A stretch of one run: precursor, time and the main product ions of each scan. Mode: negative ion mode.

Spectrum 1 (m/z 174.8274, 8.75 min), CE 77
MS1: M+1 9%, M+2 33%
very strong [>60%]: 174.8290 | medium [5-25%]: 107.6719,98.9044,163.5544,107.4665,40.1033,54.2149

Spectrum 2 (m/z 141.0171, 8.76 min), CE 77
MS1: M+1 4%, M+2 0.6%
very strong [>60%]: 59.0139

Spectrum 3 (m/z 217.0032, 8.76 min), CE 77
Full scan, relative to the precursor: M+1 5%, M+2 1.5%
very strong [>60%]: 59.0139 | strong [25-60%]: 174.9926 | medium [5-25%]: 217.0032 | weak [<5%]: 168.6219,50.7725

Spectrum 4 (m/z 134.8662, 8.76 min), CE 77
very strong [>60%]: 134.8656 | weak [<5%]: 99.9263,95.0526

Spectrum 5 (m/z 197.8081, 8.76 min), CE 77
very strong [>60%]: 61.9885 | strong [25-60%]: 162.8404 | medium [5-25%]: 197.8089,73.7551,50.6411,71.1730,91.4604,57.4988

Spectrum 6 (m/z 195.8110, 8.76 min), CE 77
very strong [>60%]: 160.8428,61.9885 | medium [5-25%]: 95.0960,65.0950

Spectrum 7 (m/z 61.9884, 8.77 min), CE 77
very strong [>60%]: 61.9885 | medium [5-25%]: 45.9935

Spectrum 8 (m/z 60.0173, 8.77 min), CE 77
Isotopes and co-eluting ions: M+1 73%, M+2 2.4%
very strong [>60%]: 60.0173

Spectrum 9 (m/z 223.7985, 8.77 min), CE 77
very strong [>60%]: 123.9022,125.9000 | medium [5-25%]: 223.7984,130.6048,59.8135,102.6973,74.3185 | weak [<5%]: 50.3723

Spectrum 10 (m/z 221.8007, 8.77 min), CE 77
very strong [>60%]: 123.9023 | medium [5-25%]: 221.8008,52.7411 | weak [<5%]: 57.6043,92.1898,141.3345,95.1909,143.8764

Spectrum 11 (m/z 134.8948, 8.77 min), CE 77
very strong [>60%]: 134.8942 | medium [5-25%]: 99.9255,41.9896

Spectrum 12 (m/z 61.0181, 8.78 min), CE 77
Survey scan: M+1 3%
very strong [>60%]: 61.0182

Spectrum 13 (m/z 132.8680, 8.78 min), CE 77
very strong [>60%]: 132.8681

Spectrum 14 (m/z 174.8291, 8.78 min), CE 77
very strong [>60%]: 60.2232,56.3361,61.3113,134.5857

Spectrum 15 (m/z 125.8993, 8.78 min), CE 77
very strong [>60%]: 125.9000 | weak [<5%]: 96.9734,79.9273,108.1392,75.0663

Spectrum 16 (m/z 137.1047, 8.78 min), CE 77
very strong [>60%]: 137.1048 | medium [5-25%]: 75.0048,81.8862

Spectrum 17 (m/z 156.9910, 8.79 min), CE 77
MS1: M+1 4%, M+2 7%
very strong [>60%]: 59.0139 | weak [<5%]: 112.9230

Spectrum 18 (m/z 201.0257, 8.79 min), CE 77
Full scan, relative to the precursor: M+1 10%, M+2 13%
very strong [>60%]: 59.0139 | medium [5-25%]: 201.0264,157.0361

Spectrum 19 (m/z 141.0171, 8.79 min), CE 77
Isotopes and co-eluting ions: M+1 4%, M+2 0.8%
very strong [>60%]: 59.0140,60.0173 | weak [<5%]: 97.8564,53.7763,79.1878

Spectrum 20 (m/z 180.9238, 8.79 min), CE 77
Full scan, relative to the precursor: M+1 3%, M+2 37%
very strong [>60%]: 83.0251 | strong [25-60%]: 180.9243 | medium [5-25%]: 41.0145,112.9229,59.0140

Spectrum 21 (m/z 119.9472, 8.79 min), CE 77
very strong [>60%]: 61.9885 | medium [5-25%]: 109.9644

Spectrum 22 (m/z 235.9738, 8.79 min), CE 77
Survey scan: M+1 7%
very strong [>60%]: 59.0139 | medium [5-25%]: 51.1162,78.1574,199.3421,53.2935,88.3787

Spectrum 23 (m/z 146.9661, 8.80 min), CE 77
very strong [>60%]: 61.9885 | weak [<5%]: 87.8460,127.6405,96.8902,85.9769

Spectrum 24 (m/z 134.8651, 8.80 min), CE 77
very strong [>60%]: 134.8657 | weak [<5%]: 86.9243,67.5904,126.7810,119.0273,93.8473,41.8860

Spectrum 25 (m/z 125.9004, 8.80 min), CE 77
very strong [>60%]: 125.9001 | weak [<5%]: 114.7097,86.2488,89.7686

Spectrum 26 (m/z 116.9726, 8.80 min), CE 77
very strong [>60%]: 59.0138 | strong [25-60%]: 73.0296,99.9266

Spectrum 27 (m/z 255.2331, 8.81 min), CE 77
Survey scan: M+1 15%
very strong [>60%]: 255.2331 | weak [<5%]: 150.0350

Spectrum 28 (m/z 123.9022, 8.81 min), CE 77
very strong [>60%]: 123.9023 | medium [5-25%]: 94.0305 | weak [<5%]: 91.0022

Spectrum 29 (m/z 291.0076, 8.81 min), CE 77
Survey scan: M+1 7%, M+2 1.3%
very strong [>60%]: 59.0139 | strong [25-60%]: 127.0014 | medium [5-25%]: 141.0173

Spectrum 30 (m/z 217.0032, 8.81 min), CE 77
very strong [>60%]: 59.0139 | strong [25-60%]: 174.9930 | medium [5-25%]: 121.7745,100.2471,99.2575,96.3530,56.3625,139.4610

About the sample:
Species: Escherichia coli
MS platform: Thermo Orbitrap Exploris 240
Preparation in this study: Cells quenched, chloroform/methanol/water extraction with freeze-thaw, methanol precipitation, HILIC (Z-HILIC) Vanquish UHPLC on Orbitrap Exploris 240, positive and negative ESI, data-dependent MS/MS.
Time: 2 h
Material: bacterial cell pellet
Dose: 4x MIC
Strain: clinical isolate
Dataset: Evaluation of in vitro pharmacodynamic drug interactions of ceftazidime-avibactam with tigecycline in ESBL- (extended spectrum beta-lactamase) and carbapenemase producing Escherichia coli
